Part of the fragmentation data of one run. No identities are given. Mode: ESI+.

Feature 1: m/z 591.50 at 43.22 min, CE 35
strong (>30%): 573.49 335.28 313.32
medium (5-30%): 574.46 572.73 571.73 533.32 499.46 317.29 314.33 261.25
weak (<5%): 535.54 518.58 517.50 500.42 498.50 497.60 493.68 492.41 481.55 480.49 479.39 336.30 318.43 279.02 262.32 243.23 173.18

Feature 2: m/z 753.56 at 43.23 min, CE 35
strong (>30%): 735.27
medium (5-30%): 717.51 707.41 699.44 675.31 633.50 594.40 591.59 590.63 589.29 497.22 457.38 313.35
weak (<5%): 721.38 716.73 709.37 708.15 661.44 657.57 637.19 611.46 609.21 593.33 573.45 527.54 479.34 461.45 344.57

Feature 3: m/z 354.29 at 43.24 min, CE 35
strong (>30%): 336.78 174.94 103.13
medium (5-30%): 335.95 313.18 174.25
weak (<5%): 338.15 330.99 267.05 242.41 118.98

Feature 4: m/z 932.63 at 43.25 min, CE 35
strong (>30%): 591.39
medium (5-30%): 914.51 913.51 874.24 873.48 872.45 861.72 775.94 770.18 752.38 751.34 735.47 607.37 590.30 588.75 573.49 497.49 481.47 469.50 335.36 313.44
weak (<5%): 896.59 870.33 760.32 747.70 548.70 543.37 443.64

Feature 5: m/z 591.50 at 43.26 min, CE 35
strong (>30%): 573.50 572.85 335.26 313.32
medium (5-30%): 574.45 571.41 533.22 499.58 498.44 336.38 317.31 314.35 261.23 243.27
weak (<5%): 516.80 515.43 500.54 497.41 493.48 492.35 480.56 479.52 333.40 318.48 311.31 299.24 279.19 262.36

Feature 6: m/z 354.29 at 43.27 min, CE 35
strong (>30%): 336.79 175.03 103.04
medium (5-30%): 335.96 313.12 174.32
weak (<5%): 338.12 331.09 267.11 173.04 163.19 119.11

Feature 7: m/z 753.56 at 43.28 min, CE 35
strong (>30%): 735.39 734.75 675.42 591.56 590.70
medium (5-30%): 717.59 709.42 708.30 707.49 699.58 681.86 669.67 657.27 612.44 611.30 589.82 588.52 582.36 581.24 573.68 479.27 405.22 387.07 373.19 313.27
weak (<5%): 711.89 610.15 491.30

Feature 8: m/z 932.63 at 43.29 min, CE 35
strong (>30%): 591.47 573.34
medium (5-30%): 915.39 914.64 914.03 912.77 860.98 850.38 807.09 783.42 769.29 735.38 703.07 694.05 691.86 590.73 589.91 497.56 419.30 335.41 313.30
weak (<5%): 858.21 841.48 719.26 685.02 666.66 588.75 477.36

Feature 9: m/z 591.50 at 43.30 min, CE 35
strong (>30%): 573.32 335.26 313.27
medium (5-30%): 574.45 533.30 317.28 314.42 261.22 243.26
weak (<5%): 571.48 520.01 517.62 516.85 500.42 499.49 498.53 497.44 492.41 491.29 480.24 478.42 473.30 336.31 318.32 311.34 279.09 262.35 187.31

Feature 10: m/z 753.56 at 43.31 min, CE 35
strong (>30%): 735.21
medium (5-30%): 736.23 717.41 716.61 699.22 675.25 654.64 612.44 594.43 591.39 590.56 589.43 573.32 497.07 479.42 445.52 335.45 313.35
weak (<5%): 709.56 707.49 681.70 670.40 633.36 550.93 515.22 459.24 423.10 405.32

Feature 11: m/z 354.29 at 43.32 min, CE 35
strong (>30%): 336.77 175.05 174.44 103.04
medium (5-30%): 338.12 335.93 331.06 313.11 267.16
weak (<5%): 354.10 326.80 318.37 298.43 295.17 285.05 163.15 119.12

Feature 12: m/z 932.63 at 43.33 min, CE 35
strong (>30%): 591.26 573.49
medium (5-30%): 914.27 913.43 896.42 892.55 860.08 851.75 589.37 588.49 497.51 458.44 335.20 313.40
weak (<5%): 910.59 876.05 873.68 870.91 832.69 772.16 768.69 735.62 734.68 673.33 662.92 572.82 517.77 498.26

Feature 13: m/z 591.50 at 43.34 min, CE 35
strong (>30%): 573.33 335.30 313.30
medium (5-30%): 574.49 533.23 317.23 261.20 243.17
weak (<5%): 571.55 555.62 517.45 516.58 500.56 499.48 498.44 497.48 493.45 492.53 491.40 480.51 479.39 336.23 318.26 314.39 311.41 299.35 279.33 262.24

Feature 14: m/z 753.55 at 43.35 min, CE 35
strong (>30%): 735.42 591.41
medium (5-30%): 734.77 717.37 699.58 675.45 657.42 611.27 590.52 589.58 588.49 522.30 497.47 461.67 443.23 425.32 405.21 387.10 313.31
weak (<5%): 707.14 677.03 654.85 652.91 649.41 612.74 612.04 479.05 451.38

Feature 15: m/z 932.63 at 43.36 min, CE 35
strong (>30%): 591.35 573.52 335.32
medium (5-30%): 914.63 913.54 770.80 769.66 590.42 589.40 313.21
weak (<5%): 912.76 899.48 860.52 792.13 785.95 778.62 775.55 735.30 725.39 721.61 699.69 686.60 617.10 577.80 541.65 498.13 435.18 317.54

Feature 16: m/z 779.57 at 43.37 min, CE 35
strong (>30%): 761.24 638.43 617.57
medium (5-30%): 757.10 743.33 735.41 725.51 707.36 698.43 681.56 637.20 616.38 599.30 594.23 505.21 481.49
weak (<5%): 733.49 701.38 675.33 634.39 623.62 614.42 575.42 555.29 463.66 425.04 371.18 263.41

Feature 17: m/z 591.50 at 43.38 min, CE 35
strong (>30%): 573.37 335.30 313.29
medium (5-30%): 574.45 533.30 317.39 261.21 243.28
weak (<5%): 571.49 517.57 500.55 499.47 498.55 497.46 493.39 491.55 480.42 479.50 473.05 336.32 318.29 316.78 314.28 311.45 299.32 279.29 262.23 257.30

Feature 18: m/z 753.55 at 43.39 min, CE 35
strong (>30%): 735.43 717.25
medium (5-30%): 734.75 699.58 675.42 615.49 591.49 590.69 589.56 539.68
weak (<5%): 709.58 708.83 681.59 657.40 622.30 611.63 608.61 573.60 497.27 495.56 488.13 479.48 467.37 461.41 387.48 351.19 313.68 312.98

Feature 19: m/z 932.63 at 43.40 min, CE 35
strong (>30%): 591.08 573.42
medium (5-30%): 923.24 914.48 913.61 895.62 833.91 770.52 681.30 675.27 591.80 589.12 335.40 334.64 313.31
weak (<5%): 903.51 888.43 867.19 858.77 815.28 776.32 735.44 704.06 687.72 655.24 643.24 607.46 599.30

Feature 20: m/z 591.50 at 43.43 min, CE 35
strong (>30%): 573.34 335.31 313.32
medium (5-30%): 574.43 571.47 533.35 317.29 261.20
weak (<5%): 517.43 515.59 500.51 499.48 498.51 497.53 492.43 491.54 480.56 479.50 478.49 464.63 336.31 333.32 318.35 314.27 299.34 279.26 262.28 243.29

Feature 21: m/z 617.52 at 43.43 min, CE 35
strong (>30%): 599.43
medium (5-30%): 561.53 543.50 533.45 525.49 519.53 505.44 339.28
weak (<5%): 581.44 563.38 559.46 547.39 507.49 491.47 477.44 447.45 445.43 435.37 431.34 417.32 391.35 387.37 377.34 349.42 337.40 335.24 317.32 261.19

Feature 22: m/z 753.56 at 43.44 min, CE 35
strong (>30%): 735.33 591.60
medium (5-30%): 736.28 734.37 728.11 717.81 717.17 699.38 675.19 663.38 657.47 633.11 625.45 611.15 608.34 597.23 594.55 590.51 589.55 588.63 497.43 461.33 405.07 387.36 335.17 313.42
weak (<5%): 689.31 277.32

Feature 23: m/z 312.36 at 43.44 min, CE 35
strong (>30%): 312.38
weak (<5%): 294.28

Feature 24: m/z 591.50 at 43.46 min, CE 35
strong (>30%): 573.36 335.25 313.35
medium (5-30%): 574.46 533.28 499.47 336.34 317.32 314.35 261.26 243.32
weak (<5%): 571.76 555.42 518.43 517.35 507.60 500.58 498.51 497.60 492.45 478.59 333.28 318.30 299.38 279.27 262.29 187.14 173.21

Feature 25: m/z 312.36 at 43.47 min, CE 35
strong (>30%): 312.40
weak (<5%): 303.27 297.11 294.24 284.06 280.93 273.72 270.13 267.00 253.16 251.89 235.97 230.15 227.27 216.27 215.25 213.03 206.18 195.06 185.12 139.06 130.14 129.06 124.09 114.13 109.14 100.07 95.13

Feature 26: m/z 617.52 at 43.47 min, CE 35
strong (>30%): 599.42
medium (5-30%): 543.54 533.39 525.45 519.43 505.50 339.36 337.42
weak (<5%): 581.47 561.58 547.49 515.43 507.59 501.43 491.52 487.45 445.39 431.47 417.48 391.40 387.44 377.43 373.47 363.21 335.36 289.29 263.34 261.32

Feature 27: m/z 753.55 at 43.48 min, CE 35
strong (>30%): 735.50 734.90 717.19 675.42 591.43 590.51
medium (5-30%): 721.37 718.35 708.45 707.15 699.49 698.84 681.64 657.56 633.84 623.32 611.36 608.43 589.55 573.43 479.26 461.39 447.34 405.12 401.21 387.46 369.35 313.27

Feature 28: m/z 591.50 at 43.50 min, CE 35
strong (>30%): 573.36 335.26 313.29
medium (5-30%): 574.44 533.34 336.34 317.31 314.29 261.22 243.27
weak (<5%): 571.65 555.48 517.45 516.42 506.41 500.54 499.47 498.60 497.52 491.42 479.48 477.10 318.37 311.37 299.28 279.30 262.30 257.16

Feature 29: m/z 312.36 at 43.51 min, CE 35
strong (>30%): 312.42
weak (<5%): 303.32 295.17 294.20 291.80 284.27 276.28 270.18 269.30 267.07 266.15 255.15 228.02 226.86 225.04 224.25 216.14 213.98 201.22 199.09 196.98 188.07 145.14 130.15 129.01 114.84 114.10 111.10

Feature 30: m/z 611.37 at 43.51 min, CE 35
strong (>30%): 185.06 184.08
medium (5-30%): 593.32
weak (<5%): 592.39 583.44 551.39 497.43 496.47 355.28 354.36

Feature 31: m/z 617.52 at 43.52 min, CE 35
strong (>30%): 599.46
medium (5-30%): 581.48 561.44 543.54 533.52 525.43 519.37 505.43 339.39 337.37
weak (<5%): 547.52 507.63 501.40 491.38 477.40 445.45 435.44 431.44 401.53 391.39 373.45 359.24 335.45 289.18 263.37 261.20 245.16 221.29

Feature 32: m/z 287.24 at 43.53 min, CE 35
strong (>30%): 269.23
medium (5-30%): 259.24 231.23 229.24 213.24 203.25 201.22 199.14 187.15 175.15 149.20
weak (<5%): 245.34 243.31 227.24 215.26 191.22 189.25 185.09 173.20 163.19 161.23 159.19 145.18 135.04 133.08 121.04 109.03 95.12

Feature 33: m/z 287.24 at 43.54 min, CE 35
strong (>30%): 269.21
medium (5-30%): 270.32 231.20 213.18 201.27 199.20 187.14 175.10
weak (<5%): 259.27 245.24 243.26 241.24 229.31 227.24 215.31 203.22 189.19 185.16 176.23 173.21 163.16 161.17 159.23 149.16 135.21 133.13 109.16 95.10

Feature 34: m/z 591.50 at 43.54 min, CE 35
strong (>30%): 573.36 335.29 313.28
medium (5-30%): 317.33 261.21
weak (<5%): 555.48 516.68 499.42 498.47 497.33 481.60 299.34 279.30 243.27 187.22

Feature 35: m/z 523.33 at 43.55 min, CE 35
strong (>30%): 505.37 504.45 361.24 269.29
medium (5-30%): 487.25 469.33 431.33 413.40 403.20 395.34 377.29 359.32 293.30 287.29 285.34 267.22 259.28 227.24 213.34 203.13 201.13 199.09 189.29 187.13 185.07 184.10 183.12 171.04

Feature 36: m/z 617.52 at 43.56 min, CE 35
strong (>30%): 599.41
medium (5-30%): 561.55 543.48 533.38 525.45 519.35 505.57 339.37 337.36
weak (<5%): 581.39 559.43 547.42 507.40 491.44 477.41 435.40 433.32 431.48 403.46 377.31 373.30 363.27 359.37 349.37 335.37 317.47 303.30 263.25

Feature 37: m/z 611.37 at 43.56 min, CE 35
strong (>30%): 185.07 184.07
medium (5-30%): 593.41
weak (<5%): 592.37 575.59 495.52 327.37

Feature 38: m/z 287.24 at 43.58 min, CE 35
strong (>30%): 269.26
medium (5-30%): 270.30 213.15 203.07 201.14 199.21 187.28 175.17 149.18
weak (<5%): 259.24 245.26 243.33 241.17 231.26 229.27 227.17 215.27 214.26 191.17 189.23 185.22 173.19 163.17 161.18 159.27 139.11 135.05 109.17

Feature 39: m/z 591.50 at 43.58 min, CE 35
strong (>30%): 573.45 335.27 313.30
medium (5-30%): 572.82 499.51 317.40 261.28 243.25
weak (<5%): 555.39 517.23 498.40 493.43 491.56 481.38 480.44 299.36 279.32 187.15 173.32

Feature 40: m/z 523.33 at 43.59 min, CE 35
strong (>30%): 505.43 504.38 361.38 269.24
medium (5-30%): 487.35 469.28 431.32 395.28 377.43 359.31 311.28 287.27 285.36 267.27 203.16 201.20 199.19 185.13 184.17 171.20
weak (<5%): 341.25 293.42 259.35 213.21 197.20 187.15 175.13 159.20

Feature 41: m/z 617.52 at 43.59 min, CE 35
strong (>30%): 599.45
medium (5-30%): 561.48 543.48 533.46 525.44 519.36 505.45 491.46 339.30 337.29 335.38
weak (<5%): 581.72 547.49 507.52 501.52 461.49 431.49 391.25 387.41 377.35 373.47 363.33 359.29 353.24 345.23 317.40 263.27 261.29

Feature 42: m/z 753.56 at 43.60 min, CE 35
strong (>30%): 735.17
medium (5-30%): 717.67 717.03 699.23 678.73 675.56 674.93 655.41 633.46 627.43 607.96 591.37 590.59 589.30 573.23 405.35 313.43
weak (<5%): 681.23 652.86 637.54 625.53 615.32 603.49 525.58 479.40 461.34 369.10 363.43

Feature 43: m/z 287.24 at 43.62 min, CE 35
strong (>30%): 269.21
medium (5-30%): 270.25 231.18 213.15 201.15 199.26 187.17 175.21 149.14
weak (<5%): 259.31 245.29 243.26 241.26 229.31 227.18 215.24 203.31 189.23 185.18 176.18 173.12 163.25 161.09 159.15 135.18 133.12 109.11 95.06

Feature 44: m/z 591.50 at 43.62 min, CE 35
strong (>30%): 573.38 335.33 313.31
medium (5-30%): 317.33 261.26
weak (<5%): 517.45 499.52 498.53 492.44 481.45 480.44 333.27 299.38 279.29 243.36 187.17

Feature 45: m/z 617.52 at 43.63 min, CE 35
strong (>30%): 599.46
medium (5-30%): 543.48 533.54 525.44 519.33 505.44 339.36 337.40
weak (<5%): 581.36 561.51 559.51 547.52 515.52 507.51 491.42 477.39 463.31 449.49 431.24 417.38 387.50 373.38 359.40 347.34 335.35 317.42 263.28 261.27

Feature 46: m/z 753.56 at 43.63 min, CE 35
strong (>30%): 735.45 675.50 590.59
medium (5-30%): 743.90 734.82 721.12 717.49 716.74 708.31 707.24 699.51 676.47 674.82 657.50 612.26 591.66 589.83 589.20 577.38 573.39 479.14 449.12 423.03 405.24 313.34 311.06 256.96 230.45

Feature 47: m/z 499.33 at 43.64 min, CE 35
strong (>30%): 481.21 463.24 445.30 337.23
medium (5-30%): 427.40 407.29 389.24 379.42 371.38 353.24 347.25 335.30 329.37 317.27 305.29 263.24 245.28
weak (<5%): 433.23 421.37 417.50 391.49 365.29 343.29 333.35 321.38 319.42 261.20 201.13

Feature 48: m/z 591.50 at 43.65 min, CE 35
strong (>30%): 573.43 335.27 313.29
medium (5-30%): 574.43 572.81 571.64 533.38 317.27 314.36 261.22 243.21
weak (<5%): 532.78 517.48 500.51 499.46 498.58 497.64 496.72 491.48 481.50 478.56 336.26 333.37 318.42 311.37 299.36 279.24 262.28

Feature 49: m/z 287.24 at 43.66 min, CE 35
strong (>30%): 269.25
medium (5-30%): 231.28 213.24 201.27 199.17 187.13 175.17 149.15
weak (<5%): 259.22 245.23 243.26 241.22 229.34 227.25 217.19 215.23 203.18 191.22 189.29 185.21 173.15 163.17 161.11 159.22 147.07 135.08 133.19 95.04

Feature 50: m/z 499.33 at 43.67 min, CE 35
strong (>30%): 481.24 463.26 445.32 337.25
medium (5-30%): 427.29 421.41 407.21 389.30 379.38 371.25 365.30 353.37 347.41 343.44 335.26 329.26 317.36 263.22 245.28
weak (<5%): 417.40 391.44 321.29 319.41 305.25 303.35 291.33 261.26 201.14

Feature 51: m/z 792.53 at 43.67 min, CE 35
strong (>30%): 776.47 775.40
weak (<5%): 762.07 761.38 740.86 653.29 652.41 632.19 593.42 592.51 537.20 536.41 535.40 525.78 519.75 518.24 499.29 498.43 497.47 480.83 479.18

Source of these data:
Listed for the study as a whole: Physcomitrium patens, blank sample
Mass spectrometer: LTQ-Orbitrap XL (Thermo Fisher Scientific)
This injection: organism: Physcomitrium patens; tissue: gametophore; treatment: 15N treatment; strain: Gransden
Study: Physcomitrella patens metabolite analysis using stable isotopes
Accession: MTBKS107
